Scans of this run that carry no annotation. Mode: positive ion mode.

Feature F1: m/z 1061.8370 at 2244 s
|m/z (Th)|Intensity|
|:-:|:-:|
|811.5079|100|
|617.4847|68|
|529.4129|54|
|441.2668|47|
|353.3342|39|
|309.2495|39|
|485.4099|35|
|397.2069|34|
|339.3630|33|
|1018.0204|32|
|1018.9468|30|
|573.4773|29|
|661.3901|29|
|723.5692|24|
|812.6199|23|
|973.6599|23|
|221.1059|22|
|265.2928|21|
|867.6053|19|
|425.3431|16|
|382.8604|16|
|753.7261|16|
|293.2538|16|
|381.3340|16|
|1044.7839|14|
|513.6270|14|
|691.4243|13|
|735.6839|13|
|530.3332|12|
|886.0073|12|
|275.2950|12|
|311.3735|12|
|798.8000|12|
|795.5826|12|
|559.0773|11|
|486.3239|11|

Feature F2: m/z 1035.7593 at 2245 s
|m/z (Th)|Intensity|
|:-:|:-:|
|357.2451|100|
|811.5322|95|
|991.7337|91|
|313.3513|73|
|353.2881|57|
|441.2861|56|
|309.1895|54|
|397.3646|53|
|265.2607|52|
|485.4804|42|
|992.5457|42|
|529.3765|37|
|573.3646|37|
|947.7686|34|
|903.7344|29|
|1017.5460|29|
|661.3019|27|
|639.4724|26|
|753.6175|25|
|709.5660|24|
|665.7400|23|
|415.4764|22|
|815.6823|22|
|727.5734|20|
|683.6682|18|
|551.5581|17|
|793.3083|17|
|705.5849|16|
|617.6342|16|
|859.8435|16|
|442.2974|15|
|266.9768|15|
|503.4548|15|
|577.5248|14|
|772.8240|14|
|948.7917|14|

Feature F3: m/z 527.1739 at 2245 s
|m/z (Th)|Intensity|
|:-:|:-:|
|414.9803|100|
|406.2583|52|
|221.1875|21|
|406.9396|21|
|505.0675|21|
|341.7893|15|
|363.9179|15|
|273.7187|15|
|483.0625|15|
|229.7715|14|
|133.0641|13|
|313.2936|13|
|357.3087|12|
|243.1636|11|
|319.7422|10|
|386.0524|9|
|177.1680|9|
|265.2139|8|
|199.1655|7|
|518.5466|7|
|353.3068|7|
|503.4415|7|
|415.8999|5|
|309.1844|4|
|362.3200|4|
|397.2242|4|
|419.4413|3|

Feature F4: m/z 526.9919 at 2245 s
|m/z (Th)|Intensity|
|:-:|:-:|
|415.0390|100|
|341.9404|24|
|221.2536|19|
|363.9381|17|
|251.7798|17|
|273.8514|16|
|133.0854|12|
|313.3462|12|
|518.3757|11|
|177.1259|11|
|357.2183|11|
|207.7594|9|
|483.1658|9|
|319.6938|9|
|504.8409|8|
|265.2358|8|
|385.9388|8|
|295.7744|6|
|415.9509|5|
|503.3885|5|
|505.5775|4|
|309.2562|4|
|353.3352|4|
|384.3909|3|

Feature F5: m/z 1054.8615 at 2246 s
|m/z (Th)|Intensity|
|:-:|:-:|
|1035.6953|100|
|1036.7410|50|
|1037.7085|12|
|357.3354|5|
|313.3545|4|
|309.2928|4|
|485.3925|4|
|441.2793|4|
|353.2758|4|
|265.2833|3|
|811.6044|3|
|397.3458|3|

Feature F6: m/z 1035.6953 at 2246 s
|m/z (Th)|Intensity|
|:-:|:-:|
|357.2618|100|
|353.2995|100|
|313.2953|81|
|947.7131|73|
|811.5184|73|
|485.4125|69|
|991.7375|66|
|617.4373|62|
|309.2218|62|
|441.3844|61|
|529.3138|48|
|265.2262|44|
|577.2660|38|
|397.3483|37|
|948.7529|32|
|815.7955|32|
|573.5023|31|
|904.7858|30|
|930.5286|27|
|727.6622|25|
|358.3036|24|
|705.4521|24|
|621.4752|23|
|859.6950|21|
|399.3884|21|
|661.4522|21|
|771.6578|20|
|903.7546|20|
|710.4796|20|
|753.5374|19|
|665.4593|18|
|574.3807|18|
|267.2202|16|
|841.4492|16|
|486.4163|16|
|992.7929|15|

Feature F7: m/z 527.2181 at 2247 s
|m/z (Th)|Intensity|
|:-:|:-:|
|414.9804|100|
|406.4533|65|
|341.9763|31|
|221.2559|25|
|251.8618|21|
|229.7890|21|
|363.9330|16|
|505.1053|14|
|177.1532|14|
|357.3709|14|
|319.8611|14|
|265.1303|13|
|207.7873|13|
|133.0883|12|
|313.2386|11|
|482.8460|11|
|385.8971|11|
|415.9054|11|
|518.3312|9|
|243.1684|9|
|503.3255|8|
|309.3376|6|
|295.6786|6|
|353.2142|5|
|520.2730|3|
|397.3844|3|
|287.1279|3|
|375.2863|3|
|317.9070|3|

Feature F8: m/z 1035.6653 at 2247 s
|m/z (Th)|Intensity|
|:-:|:-:|
|313.1863|100|
|811.6104|100|
|353.2589|93|
|309.2098|79|
|947.6779|54|
|265.1435|52|
|991.7246|50|
|753.3851|47|
|771.7245|47|
|529.4076|45|
|485.2781|40|
|441.3974|35|
|903.5319|29|
|705.3846|28|
|815.6578|28|
|793.6523|28|
|948.8117|27|
|573.3436|26|
|709.4756|26|
|727.6782|26|
|683.3763|25|
|859.6905|25|
|797.6783|23|
|397.3645|22|
|269.1940|21|
|221.2008|21|
|929.5258|21|
|621.4867|20|
|723.5469|19|
|617.4234|18|
|355.4349|17|
|885.6245|17|
|661.3155|17|
|595.7217|16|
|307.2912|16|
|223.2397|15|

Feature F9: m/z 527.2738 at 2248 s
|m/z (Th)|Intensity|
|:-:|:-:|
|406.4642|100|
|414.8622|99|
|341.9535|42|
|221.2285|32|
|363.9028|27|
|133.1399|22|
|243.2896|21|
|483.1788|20|
|357.2419|18|
|177.0760|17|
|407.4449|17|
|273.8365|16|
|518.3354|16|
|385.8633|15|
|319.7443|14|
|504.8069|14|
|265.1937|12|
|199.1110|11|
|503.4988|9|
|295.8684|8|
|309.1757|6|
|519.1252|6|
|505.5717|5|
|353.4151|5|
|393.0011|5|
|509.4949|5|
|238.9532|5|
|327.3417|5|
|265.8750|4|
|375.4487|4|
|287.0643|4|
|155.1165|4|
|520.3828|4|
|199.7703|4|
|484.1545|3|
|489.3932|3|

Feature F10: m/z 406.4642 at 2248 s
|m/z (Th)|Intensity|
|:-:|:-:|
|221.1199|100|
|243.1556|50|
|265.3244|29|
|133.1624|26|
|177.1345|21|
|221.8055|15|
|155.1779|13|
|243.7661|12|
|384.2791|10|
|318.9880|6|
|252.1108|6|
|146.1116|4|
|286.7791|4|
|239.0660|4|
|309.2538|4|
|327.2149|3|
|384.9571|3|

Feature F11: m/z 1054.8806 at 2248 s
|m/z (Th)|Intensity|
|:-:|:-:|
|1035.7207|100|
|1036.6978|51|
|1037.7239|17|
|357.2926|4|
|441.2820|4|
|353.3079|4|
|313.3493|4|
|309.2898|4|
|397.2921|4|
|573.3880|3|
|485.3088|3|
|265.3217|3|
|1038.7502|3|
|811.5986|3|

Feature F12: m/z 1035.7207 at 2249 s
|m/z (Th)|Intensity|
|:-:|:-:|
|309.2436|100|
|357.2694|88|
|811.4903|74|
|353.3026|74|
|313.3465|70|
|991.7484|61|
|947.7625|58|
|397.2955|56|
|529.2067|55|
|485.4276|47|
|265.2428|40|
|812.6446|38|
|797.4981|35|
|617.3635|33|
|723.6432|32|
|661.3994|31|
|903.4907|31|
|948.5938|31|
|441.2952|30|
|573.3403|25|
|665.3488|19|
|533.4558|19|
|683.4407|17|
|859.5416|17|
|621.3671|17|
|355.3794|17|
|401.3212|17|
|992.7517|17|
|221.1149|16|
|815.6367|15|
|577.1702|14|
|443.5159|14|
|595.5561|14|
|727.6743|14|
|929.9995|13|
|816.7230|13|

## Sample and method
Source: Natrarchaeobius haloalkaliphilus
Mass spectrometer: LTQ XL
Study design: Intact polar lipids of halo(alkali)philic archaea from hypersaline lakes were profiled, one run per strain. The design is a survey of lipid composition across species, with no experimental treatment.
Sample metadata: material: archaeal biomass lipid extract; setting: hypersaline lake isolate
Data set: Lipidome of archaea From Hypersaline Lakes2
